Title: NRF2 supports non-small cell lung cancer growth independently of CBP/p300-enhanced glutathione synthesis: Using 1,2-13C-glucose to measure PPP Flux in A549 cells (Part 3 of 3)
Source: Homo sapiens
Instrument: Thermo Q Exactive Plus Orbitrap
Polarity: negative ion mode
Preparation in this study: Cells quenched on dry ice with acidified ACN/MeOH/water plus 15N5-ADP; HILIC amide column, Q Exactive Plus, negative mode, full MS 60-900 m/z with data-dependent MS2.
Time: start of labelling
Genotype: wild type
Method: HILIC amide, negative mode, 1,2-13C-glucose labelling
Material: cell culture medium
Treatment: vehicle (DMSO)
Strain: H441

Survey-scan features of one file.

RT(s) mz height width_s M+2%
109 169.876 2.2e5 2 -
109 158.126 6.6e4 4 -
110 130.991 1.0e6 4 -
110 312.172 6.5e4 21 -
110 146.024 6.3e4 1 -
111 248.846 4.9e5 5 -
111 381.881 4.8e5 39 -
111 169.876 2.0e5 4 -
111 60.001 1.3e5 2 -
111 337.236 8.9e4 15 -
111 135.970 1.0e6 8 -
111 116.933 1.7e5 2 -
111 146.907 1.6e5 5 -
112 394.844 6.1e4 17 -
112 130.991 9.4e5 1 -
112 299.259 5.7e4 21 -
112 99.924 8.7e4 4 -
112 239.138 8.5e4 12 -
112 159.102 9.6e4 10 -
113 130.991 8.6e5 1 -
113 248.936 6.9e4 3 -
113 125.899 6.7e4 1 -
113 76.969 6.0e4 3 -
113 201.113 5.9e4 6 -
113 156.990 9.5e5 107 -
113 91.029 6.9e5 12 -
113 249.018 6.9e4 6 -
113 311.039 6.0e4 7 -
113 117.927 8.5e5 10 -
113 249.100 4.9e5 6 -
113 161.913 2.1e5 7 -
113 298.156 1.3e5 10 -
114 158.938 6.7e5 8 -
114 159.938 1.4e5 9 -
114 135.894 1.1e5 5 -
114 115.919 6.9e4 6 -
114 201.905 5.9e4 8 -
114 114.933 3.7e5 7 -
114 136.890 2.9e5 5 -
114 85.028 1.6e5 10 -
114 123.901 1.6e5 12 -
114 261.134 1.1e5 8 -
114 273.883 7.6e4 7 -
114 157.993 6.6e4 6 -
114 134.893 8.5e5 1 -
115 132.922 1.0e5 10 -
115 118.917 8.4e4 8 -
115 251.059 8.4e4 8 -
115 249.997 6.5e4 6 -
115 132.899 6.2e4 6 -
115 160.934 2.1e5 7 -
115 118.926 2.0e5 8 -
115 100.932 1.5e5 7 -
115 130.991 1.1e6 3 -
115 99.924 1.0e5 5 -
115 379.252 7.8e4 19 -
115 137.023 7.4e4 7 -
116 560.876 1.4e5 7 -
116 339.200 8.6e4 4 -
116 197.118 6.0e4 6 -
116 156.944 6.0e4 6 -
116 248.846 4.9e5 8 -
116 305.023 6.4e4 6 -
116 351.221 1.1e5 13 -
116 200.999 6.4e4 8 -
117 60.001 1.3e5 7 -
117 297.957 8.7e4 5 -
117 248.948 8.4e4 7 -
117 249.103 3.5e5 2 -
117 314.995 1.1e5 19 -
117 169.876 2.2e5 5 -
117 60.019 2.0e5 1 -
117 365.267 7.3e4 2 -
117 95.979 7.1e4 5 -
117 248.924 6.1e4 5 -
118 223.019 1.6e5 40 -
118 169.873 6.8e4 9 -
118 339.904 2.3e5 73 -
118 255.196 7.5e4 8 -
118 64.996 5.7e4 33 -
118 112.984 6.3e5 25 -
118 190.883 1.1e5 39 -
119 103.039 6.2e4 12 -
119 146.907 1.7e5 6 -
119 246.137 5.7e4 4 -
119 200.128 9.1e4 5 -
120 124.000 3.0e5 35 -
120 292.946 6.4e4 17 -
121 169.876 2.3e5 3 -
121 287.984 7.7e4 13 -
122 105.988 9.3e4 7 -
122 120.019 8.1e4 2 -
122 398.124 5.9e4 5 -
122 61.032 5.9e4 11 -
122 61.019 1.5e5 3 -
122 194.855 5.8e4 3 -
123 94.924 1.1e5 1 -
123 120.055 7.8e4 9 -
123 266.078 6.3e4 7 -
123 119.946 5.7e5 11 -
123 118.926 1.7e5 4 -
123 134.864 1.6e5 12 -
123 125.899 9.2e4 3 -
123 136.890 9.9e5 2 -
123 129.990 1.6e5 14 -
124 431.228 1.1e5 11 -
124 124.990 1.8e5 8 -
124 144.044 5.9e4 5 -
124 135.970 1.0e6 39 -
124 210.931 6.3e5 9 -
124 310.036 3.3e5 9 -
124 176.842 2.8e5 8 -
124 225.926 1.5e5 6 -
124 173.828 1.1e5 9 -
124 220.970 1.0e5 5 -
125 73.028 5.4e5 46 -
125 209.934 1.9e5 10 -
125 275.036 1.1e5 6 -
125 153.868 9.7e4 6 -
125 192.958 6.8e4 8 -
125 273.057 6.3e4 7 -
125 183.102 6.0e4 19 -
125 248.849 3.0e5 2 -
125 93.045 1.4e5 7 -
125 132.953 1.2e5 7 -
125 222.968 1.2e5 20 -
125 177.902 6.9e4 5 -
125 304.013 6.2e4 6 -
125 209.948 6.9e5 5 -
125 135.894 5.0e5 7 -
125 123.901 3.1e5 10 -
125 132.867 2.5e5 12 -
125 213.879 1.8e5 5 -
125 371.105 7.0e4 4 -
125 198.907 6.9e4 5 -
125 162.841 6.3e4 5 -
125 137.034 9.5e5 7 -
125 173.003 5.4e5 8 -
125 92.927 3.5e5 7 -
125 182.929 3.2e5 4 -
125 94.924 2.4e5 7 -
125 137.891 1.8e5 6 -
125 180.839 1.6e5 6 -
125 184.926 1.6e5 4 -
125 255.822 1.3e5 4 -
125 241.030 1.2e5 7 -
125 237.952 1.0e5 5 -
125 243.046 9.4e4 8 -
125 215.876 7.0e4 5 -
125 161.841 6.2e4 7 -
125 398.104 5.9e4 5 -
125 155.865 5.7e4 5 -
126 303.013 6.0e5 7 -
126 175.000 2.2e5 8 -
126 155.910 7.2e4 3 -
126 159.844 6.9e4 6 -
126 213.017 6.6e4 8 -
126 249.100 4.8e5 8 -
126 195.905 4.1e5 7 -
126 178.843 2.0e5 8 -
126 257.819 1.5e5 4 -
126 192.911 1.5e5 7 -
126 187.046 1.1e5 17 -
126 211.946 1.1e5 4 -
126 471.943 8.4e4 8 -
126 157.907 6.7e4 2 -
126 276.978 6.0e4 5 -
126 283.228 5.9e4 13 -
126 169.833 6.9e5 10 -
126 346.871 2.4e5 9 -
126 170.832 1.5e5 8 -
126 250.981 1.3e5 10 -
126 96.968 1.3e5 8 -
126 271.041 9.0e4 8 -
126 144.040 7.4e4 13 -
126 277.032 5.8e4 7 -
126 167.836 5.9e5 10 -
126 171.831 3.2e5 10 -
126 132.899 2.6e5 6 -
126 305.010 2.2e5 7 -
126 348.869 1.5e5 10 -
126 293.176 1.3e5 10 -
126 125.899 1.2e5 3 -
126 294.982 9.9e4 33 -
126 168.835 9.5e4 10 -
127 236.953 5.4e5 8 -
127 130.956 3.0e5 8 -
127 178.839 1.1e5 7 -
127 172.829 7.3e4 5 -
127 189.861 6.6e4 6 -
127 114.935 4.4e5 72 -
127 196.902 1.3e5 4 -
127 112.014 1.2e5 14 -
127 249.002 8.0e4 3 -
127 268.094 7.6e4 10 -
127 330.919 7.0e4 5 -
127 316.890 7.0e4 4 -
127 262.988 6.1e4 36 -
127 103.972 1.4e5 6 -
127 301.051 9.4e4 9 -
128 125.899 1.1e5 1 -
128 118.968 5.7e4 11 -
128 135.019 1.4e5 2 -
128 98.966 5.7e4 7 -
128 285.271 6.9e4 7 -
128 248.846 4.6e5 6 -
128 257.939 1.3e5 9 -
128 125.899 9.2e4 3 -
129 169.876 3.0e5 13 -
129 125.042 1.4e5 53 -
129 286.912 1.7e5 14 -
129 211.931 9.0e4 3 -
130 121.943 2.0e5 11 -
130 171.873 1.1e5 17 -
130 196.852 6.3e4 4 -
130 112.984 4.7e5 4 -
131 249.100 4.4e5 5 -
131 194.855 6.5e4 6 -
131 85.998 2.3e5 76 -
132 132.922 8.2e4 3 -
132 136.025 7.3e4 5 -
132 125.899 7.3e4 3 -
132 262.988 6.2e4 7 -
132 357.239 6.5e4 8 -
133 381.881 3.9e5 15 -
133 135.944 1.4e5 30 -
133 365.267 5.8e4 15 -
133 112.984 5.8e5 14 -
133 248.846 4.4e5 6 -
133 162.939 1.0e5 22 -
133 243.160 9.4e4 10 -
133 305.023 7.8e4 2 -
133 146.907 1.5e5 4 -
133 208.072 7.2e4 26 -
133 147.945 6.3e4 17 -
133 136.014 5.8e4 3 -
134 137.023 7.2e4 5 -
134 137.966 5.9e4 6 -
134 383.881 3.5e5 18 -
134 129.018 9.6e4 10 -
134 127.050 9.3e4 18 -
134 282.252 6.4e4 31 -
135 248.948 8.8e4 4 -
135 148.969 1.2e5 17 -
135 350.255 6.2e4 11 -
136 137.939 6.2e4 13 -
136 346.260 8.3e4 21 -
136 298.060 8.0e4 24 -
136 125.899 7.7e4 3 -
136 248.944 6.1e4 5 -
136 281.983 5.7e4 43 -
137 62.003 1.2e5 6 -
137 354.086 1.0e5 11 -
137 66.008 9.8e4 5 -
137 309.171 6.4e4 5 -
137 249.100 4.3e5 6 -
137 267.090 4.8e5 78 -
137 169.876 1.8e5 1 -
137 148.905 6.6e4 4 -
138 156.990 8.9e5 48 -
138 192.883 1.1e5 17 -
138 328.070 1.1e5 8 -
138 130.991 9.3e5 2 -
138 266.078 6.6e4 10 -
138 169.876 1.9e5 1 -
139 248.846 4.2e5 7 -
139 130.991 9.2e5 2 -
139 190.883 1.2e5 20 -
139 125.899 7.6e4 3 -
139 309.280 5.8e4 17 -
140 370.916 8.3e4 17 -
140 169.876 1.8e5 1 -
140 122.071 7.2e4 5 -
140 118.926 1.2e5 22 -
141 147.962 7.0e4 17 -
141 268.094 6.0e4 7 -
141 249.096 2.5e5 1 -
141 125.899 7.7e4 4 -
142 91.029 6.4e5 22 -
142 169.876 1.9e5 3 -
142 101.034 1.3e5 25 -
142 168.998 7.7e4 6 -
142 66.010 5.7e4 3 -
143 130.991 9.0e5 2 -
143 136.025 7.4e4 7 -
143 169.086 7.7e4 1 -
143 111.008 6.1e4 5 -
143 200.173 6.0e4 7 -
144 168.998 7.6e4 3 -
144 249.100 3.6e5 5 -
144 60.031 1.3e5 5 -
144 153.030 1.1e5 19 -
144 169.876 2.0e5 1 -
144 60.019 2.0e5 1 -
144 130.991 8.4e5 1 -
144 125.899 7.3e4 2 -
144 248.948 5.9e4 2 -
145 425.123 1.4e5 30 -
145 562.873 6.1e4 6 -
145 186.113 1.1e6 6 -
145 60.019 2.1e5 2 -
145 115.039 4.8e5 33 -
145 327.086 9.9e4 20 -
145 200.022 6.3e4 6 -
146 128.045 7.1e4 6 -
146 140.985 2.4e5 3 -
146 116.024 1.3e5 1 -
146 248.846 3.5e5 8 -
146 169.876 2.0e5 3 -
146 60.001 1.4e5 4 -
147 130.991 8.3e5 3 -
147 187.116 1.2e5 7 -
147 61.001 6.5e4 7 -
147 125.899 6.5e4 3 -
147 168.998 6.1e4 13 -
147 128.009 8.2e4 7 -
147 178.842 6.1e4 6 -
148 169.876 1.7e5 2 -
148 173.045 8.0e4 10 -
149 125.899 8.1e4 2 -
149 95.980 6.6e4 2 -
149 302.055 1.2e5 19 -
149 148.905 5.9e4 10 -
149 130.991 7.5e5 2 -
149 249.096 1.8e5 2 -
149 120.037 1.1e5 26 -
149 155.873 7.3e4 12 -
150 106.040 3.4e5 1 -
150 169.876 1.7e5 2 -
150 136.990 1.5e5 45 -
150 102.026 8.7e4 5 -
151 187.060 1.6e5 5 -
151 130.991 7.2e5 2 -
152 249.100 2.8e5 5 -
152 66.017 1.7e5 34 -
152 106.040 1.5e5 2 -
152 169.876 1.9e5 2 -
152 220.995 7.2e4 24 -
152 369.097 6.7e4 10 -
152 211.931 5.7e4 13 -
152 116.971 1.2e5 9 -
153 125.899 9.3e4 4 -
154 288.909 8.2e4 11 -
154 117.018 8.2e4 2 -
154 106.040 2.8e5 1 -
154 61.019 1.6e5 8 -
155 248.846 2.4e5 9 -
155 61.001 6.0e4 10 -
155 130.991 6.2e5 5 -
155 91.029 5.8e5 12 -
155 357.061 9.1e4 4 -
155 111.019 8.8e4 5 -
156 137.985 7.0e4 15 -
156 106.040 4.1e5 1 -
157 91.029 5.7e5 2 -
157 249.100 2.3e5 11 -
157 142.040 7.0e4 8 -
158 197.154 9.7e4 15 -
158 112.998 6.2e4 2 -
158 218.006 2.2e5 22 -
158 300.181 1.5e5 2 -
158 175.000 8.2e4 11 -
158 299.006 8.8e4 13 -
159 136.060 1.5e5 4 -
159 116.971 1.2e5 8 -
160 169.876 1.9e5 10 -
160 91.029 5.5e5 13 -
160 201.025 2.9e5 21 -
161 125.899 8.5e4 6 -
163 106.040 2.3e5 1 -
163 248.846 2.0e5 9 -
163 229.144 7.5e4 2 -
164 140.985 5.6e5 2 -
164 106.040 7.5e5 1 -
164 125.899 6.5e4 3 -
165 178.842 6.1e4 10 -
166 79.029 6.7e4 11 -
166 119.034 9.4e5 3 -
166 172.097 1.9e5 2 -
166 109.039 1.5e5 1 -
166 107.035 1.2e5 2 -
166 173.081 1.2e5 3 -
166 253.074 9.1e4 13 -
167 140.985 1.0e6 3 -
167 112.014 8.1e4 4 -
167 119.034 7.3e5 3 -
167 225.113 4.2e5 3 -
167 106.040 8.6e5 1 -
168 140.985 1.0e6 1 -
168 112.984 7.3e5 5 -
169 106.040 2.4e5 1 -
170 91.002 7.8e5 5 -
170 106.040 1.2e6 1 -
170 249.100 1.8e5 6 -
170 192.911 7.2e4 11 -
171 119.034 6.9e5 4 -
171 130.991 3.8e5 10 -
171 125.899 7.1e4 6 -
171 99.924 7.6e4 13 -
171 102.956 5.7e4 8 -
